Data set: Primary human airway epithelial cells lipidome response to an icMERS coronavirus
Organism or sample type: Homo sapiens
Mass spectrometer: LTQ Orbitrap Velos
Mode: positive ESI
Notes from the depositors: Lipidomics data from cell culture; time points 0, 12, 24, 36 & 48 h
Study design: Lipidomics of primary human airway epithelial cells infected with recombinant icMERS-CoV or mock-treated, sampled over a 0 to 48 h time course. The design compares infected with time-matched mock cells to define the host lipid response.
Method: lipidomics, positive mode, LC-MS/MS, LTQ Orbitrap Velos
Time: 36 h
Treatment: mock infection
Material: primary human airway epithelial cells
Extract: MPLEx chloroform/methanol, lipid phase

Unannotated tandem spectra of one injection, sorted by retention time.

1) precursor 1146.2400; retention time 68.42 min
strong (>30%): 532.466 594.712 533.449 552.669
medium (5-30%): 490.376 622.791 491.370 608.854 595.499
weak (<5%): 519.379 534.470 434.479 546.518 593.717

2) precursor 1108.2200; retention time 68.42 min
strong (>30%): 554.615 555.619 553.612
medium (5-30%): 297.335 552.609 556.621 296.331 298.339 535.600
weak (<5%): 504.327 536.606 537.612 505.323 299.338

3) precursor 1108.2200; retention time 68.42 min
strong (>30%): 554.690 553.722 555.675
medium (5-30%): 556.662 552.734
weak (<5%): 504.424 505.360

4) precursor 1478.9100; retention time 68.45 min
strong (>30%): 877.709 903.575 878.730 875.579 850.630 849.633 904.661 876.740
medium (5-30%): 629.683 602.689 604.753 630.751 603.748 1171.066

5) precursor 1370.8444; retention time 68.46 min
strong (>30%): 770.615 429.299 1355.430 368.330 1354.399 325.269 1200.079 812.744 415.276 1122.039 734.660
medium (5-30%): 744.613 742.653 352.281

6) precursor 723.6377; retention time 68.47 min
strong (>30%): 705.776 704.920 706.736
medium (5-30%): 599.607 625.732 667.682 596.455 578.870 597.518 679.423 592.785 688.724 691.703 663.671

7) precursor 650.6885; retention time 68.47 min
strong (>30%): 632.767 592.727
medium (5-30%): 295.300 323.397 633.710 298.314 615.739 632.137 386.374 594.533
weak (<5%): 351.375 620.871 368.387 604.962

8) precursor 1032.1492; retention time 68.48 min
strong (>30%): 1014.165 1015.090
medium (5-30%): 552.847 694.677 471.467 446.466 974.153 428.388 614.630 969.467 791.886 693.791 987.172 972.183

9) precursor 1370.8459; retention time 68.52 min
strong (>30%): 533.418 1353.059 1352.265 753.631 1197.801 899.744 455.247 821.677 1119.867 1105.854 325.226 795.605 769.618 818.886

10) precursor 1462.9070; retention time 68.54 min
strong (>30%): 861.716 429.243 533.464 863.571 1291.014 849.653 889.661 638.430 561.469 875.569 587.675 353.306 575.585 637.678

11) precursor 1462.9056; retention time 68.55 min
strong (>30%): 325.297 769.566 533.367 429.264 665.649 509.473 977.683 561.532 691.596 887.685 888.721 1133.498 457.439 821.603

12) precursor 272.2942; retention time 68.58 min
strong (>30%): 272.296 254.272
medium (5-30%): 255.117
weak (<5%): 212.195 214.031 69.102 229.192 226.121 102.005 104.144 225.174 213.121 230.176 181.121

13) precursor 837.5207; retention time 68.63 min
strong (>30%): 463.499 445.494
medium (5-30%): 264.265 502.577 778.779 820.461 503.588 339.980 554.587 555.533 819.349 265.300 528.598
weak (<5%): 580.638

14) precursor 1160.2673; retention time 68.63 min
strong (>30%): 608.671 552.608
medium (5-30%): 574.403 575.405 300.326
weak (<5%): 296.331 356.389 533.371 1151.641 567.405 852.801 405.883 148.175 554.636

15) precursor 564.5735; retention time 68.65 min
strong (>30%): 298.335
medium (5-30%): 326.354 298.954
weak (<5%): 282.318 270.322 546.684 308.328 280.317

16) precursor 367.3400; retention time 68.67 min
strong (>30%): 159.058 241.183 255.208 145.037 147.068 219.176 133.067 173.113 311.320 187.176 213.106 259.229 161.054
medium (5-30%): 273.278

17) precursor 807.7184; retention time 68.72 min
strong (>30%): 789.934 790.895
medium (5-30%): 748.732 550.636 683.865 788.996 551.655 536.666 751.870 772.913 525.511 535.626 534.697 749.715

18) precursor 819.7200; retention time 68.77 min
strong (>30%): 548.548 547.584 802.802 576.573
medium (5-30%): 520.517 519.518 575.607 550.541 574.573 522.527 549.552 602.569 801.995
weak (<5%): 521.505

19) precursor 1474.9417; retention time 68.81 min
strong (>30%): 875.595 899.641 1431.761 849.921 972.790 1232.193 883.536 429.395 833.826 692.223 900.641 901.607 1244.269 1084.641

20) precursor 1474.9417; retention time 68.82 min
strong (>30%): 881.585 882.813 1413.677 853.367 872.538 1458.087 899.814 1421.520
medium (5-30%): 1415.124 441.496 353.751 363.128 871.646 561.627

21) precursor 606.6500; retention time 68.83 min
strong (>30%): 606.657 284.295 340.358
weak (<5%): 312.327 356.389 95.086 300.327 97.101 109.101 326.342 282.315 111.117 270.280 265.252

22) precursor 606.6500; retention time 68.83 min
strong (>30%): 340.409 284.331
medium (5-30%): 588.737 312.382 341.165 589.804
weak (<5%): 300.356 285.186 266.303 587.901 570.771 322.374

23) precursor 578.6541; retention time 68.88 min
strong (>30%): 560.773
medium (5-30%): 561.829

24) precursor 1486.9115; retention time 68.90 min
strong (>30%): 885.682 885.019 1470.363 1471.285 1469.597 1427.679 1268.250 1441.743 888.900 1343.673 936.976 854.152 926.776
medium (5-30%): 867.674

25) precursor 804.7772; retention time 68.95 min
strong (>30%): 786.917 535.565 522.633
medium (5-30%): 549.580 787.867 533.551 559.557 563.662 519.533 505.521 547.545 540.637
weak (<5%): 521.555 561.577

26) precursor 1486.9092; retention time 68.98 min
strong (>30%): 1469.372 882.748 872.688 1242.255 880.737 1177.218
medium (5-30%): 1043.981 883.686 925.787 1376.538 904.481 1470.446 884.860 871.551

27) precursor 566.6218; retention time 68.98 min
strong (>30%): 300.348 548.724
medium (5-30%): 282.347 310.380 536.683 267.300 549.774 281.318 309.374
weak (<5%): 356.437

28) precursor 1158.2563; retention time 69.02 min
strong (>30%): 606.846 552.620
medium (5-30%): 574.621 1140.243 595.502 553.523 476.520 580.642 572.709 546.539 1141.247 596.593
weak (<5%): 597.620 519.451

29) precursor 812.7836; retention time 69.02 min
strong (>30%): 264.269 184.074
medium (5-30%): 528.515 530.531 812.780
weak (<5%): 207.998 308.296 306.280 502.499 236.238 95.086 605.552 121.101 135.117

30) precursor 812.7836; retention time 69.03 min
strong (>30%): 530.588 528.583 264.240
medium (5-30%): 502.529 184.090 794.870 529.742
weak (<5%): 390.349 556.658 725.680 308.346 558.724 627.653 753.655

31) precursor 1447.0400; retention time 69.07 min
strong (>30%): 871.695 872.668 1429.199 1428.245 1077.315 843.283 576.507 900.541 673.728 1387.644 1415.498 1422.316 859.677 826.517

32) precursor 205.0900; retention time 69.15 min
strong (>30%): 188.165 130.123 149.133

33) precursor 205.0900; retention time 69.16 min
strong (>30%): 149.078 187.113
medium (5-30%): 177.188 188.196 161.076 159.128 147.106 135.170 106.938 81.110 121.146 163.158 116.024
weak (<5%): 164.016

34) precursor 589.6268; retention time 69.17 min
strong (>30%): 571.685
medium (5-30%): 151.142 505.744 519.694 477.584 543.810 193.217 553.723 533.763 309.352
weak (<5%): 267.280 165.151 179.172 123.119

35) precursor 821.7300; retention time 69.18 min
strong (>30%): 804.814 550.558 549.569 565.611 578.581 576.573 522.533 577.570 548.567 551.567 552.566 523.602 524.571 564.609

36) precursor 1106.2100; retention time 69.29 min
strong (>30%): 553.612 554.615 552.609
weak (<5%): 296.332 297.336

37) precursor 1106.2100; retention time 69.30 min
strong (>30%): 553.735 552.740 554.707
weak (<5%): 555.688

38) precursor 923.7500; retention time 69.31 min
strong (>30%): 553.611 554.615 184.073
medium (5-30%): 552.605 923.746 482.244 647.949 126.055 323.795 153.190 921.445 610.651 202.849

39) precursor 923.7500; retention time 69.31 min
strong (>30%): 553.704 552.686 554.679
medium (5-30%): 865.839 905.988 906.895
weak (<5%): 905.059 864.840 600.750 625.679 640.671 639.603 371.436 861.238

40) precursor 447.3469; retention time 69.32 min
strong (>30%): 289.123 141.113
medium (5-30%): 307.227 99.091 430.988 429.416 149.122
weak (<5%): 290.114 387.369 141.888 286.976 167.069

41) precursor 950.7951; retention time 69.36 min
strong (>30%): 552.636 553.698 493.497 603.511
medium (5-30%): 791.757 619.677 509.437 774.768 521.519 933.081 491.396 763.659 601.717 933.963

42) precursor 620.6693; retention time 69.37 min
strong (>30%): 340.414 284.312
medium (5-30%): 602.656 603.728
weak (<5%): 592.738

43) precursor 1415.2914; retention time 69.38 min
strong (>30%): 1398.292 1415.311 829.738
medium (5-30%): 604.728 813.680 787.730 1338.536 1179.168 1168.141 1077.876 786.519 942.903 812.797 805.675

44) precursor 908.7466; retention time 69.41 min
strong (>30%): 863.826 891.960 891.037 197.184 628.771
medium (5-30%): 890.198 626.731 599.701 637.668 611.751 587.682 609.672 613.692 625.763

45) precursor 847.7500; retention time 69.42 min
strong (>30%): 577.629 578.636 830.880 576.630 575.638 548.578
medium (5-30%): 547.587 574.656 550.598 549.633 829.958 812.873 546.585 591.664

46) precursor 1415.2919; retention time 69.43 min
strong (>30%): 1397.407 838.697 1398.254 828.770 840.882 812.652 810.710 837.774 836.767 1355.333 1042.022 1299.503 786.656 829.614

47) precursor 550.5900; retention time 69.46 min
strong (>30%): 300.365 532.686
medium (5-30%): 265.333 282.338 298.328

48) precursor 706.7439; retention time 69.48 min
strong (>30%): 184.074 706.747
medium (5-30%): 366.409
weak (<5%): 688.738 123.117 109.101 674.680 95.086 185.077 632.717 97.101 125.000 186.077

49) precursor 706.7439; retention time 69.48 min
strong (>30%): 671.833 689.804 688.847
medium (5-30%): 184.080 653.804
weak (<5%): 671.025 674.847 632.935 688.037 646.936 613.763 167.173 672.861 622.875

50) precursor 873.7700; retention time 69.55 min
strong (>30%): 856.913 604.636 603.660 574.605
medium (5-30%): 602.657 576.642 856.225 575.613 573.609 577.619 601.638 549.681 838.942 578.596

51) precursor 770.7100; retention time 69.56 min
strong (>30%): 525.539 524.576 497.511 496.535
medium (5-30%): 553.583 523.548 495.528 629.628 552.569 752.836
weak (<5%): 551.579 526.187 751.884 184.062

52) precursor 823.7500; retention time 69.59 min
strong (>30%): 523.608 551.634 524.591 552.640 522.600 806.890 578.633 577.629 550.626
medium (5-30%): 606.684 576.634 549.608 605.674 521.599

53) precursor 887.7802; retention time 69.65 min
strong (>30%): 184.074
medium (5-30%): 95.086 588.508 334.713 336.863 579.639 94.033 827.907 93.071 470.258

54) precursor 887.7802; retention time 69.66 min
strong (>30%): 869.994 870.924
medium (5-30%): 590.609 589.574 588.663 869.003 603.805 602.745 853.019 827.777 831.872 605.647 852.038 616.637

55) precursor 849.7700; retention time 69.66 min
strong (>30%): 577.638 578.606 549.606 832.885 550.599 576.617 548.608
medium (5-30%): 597.594 575.648 604.667 606.656 605.652 551.635 547.625

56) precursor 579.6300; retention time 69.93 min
strong (>30%): 562.808
medium (5-30%): 560.833

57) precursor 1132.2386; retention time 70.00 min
strong (>30%): 580.640 552.608
medium (5-30%): 296.331 324.363 562.631 534.599
weak (<5%): 268.301 352.394 300.326 546.374 581.635 566.624 547.379

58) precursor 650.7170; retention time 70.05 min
strong (>30%): 633.759 323.339 295.294 632.826
medium (5-30%): 368.368 356.407 328.402 367.389 300.332
weak (<5%): 631.727 351.349 153.163 267.336 620.827

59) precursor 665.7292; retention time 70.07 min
strong (>30%): 609.487 647.756 648.750
medium (5-30%): 646.943 608.563 553.417 630.751 409.474 605.365 171.107 552.455 577.799 301.329
weak (<5%): 619.870

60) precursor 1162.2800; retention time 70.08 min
strong (>30%): 581.643 580.640 582.646
weak (<5%): 563.636 296.332 324.363
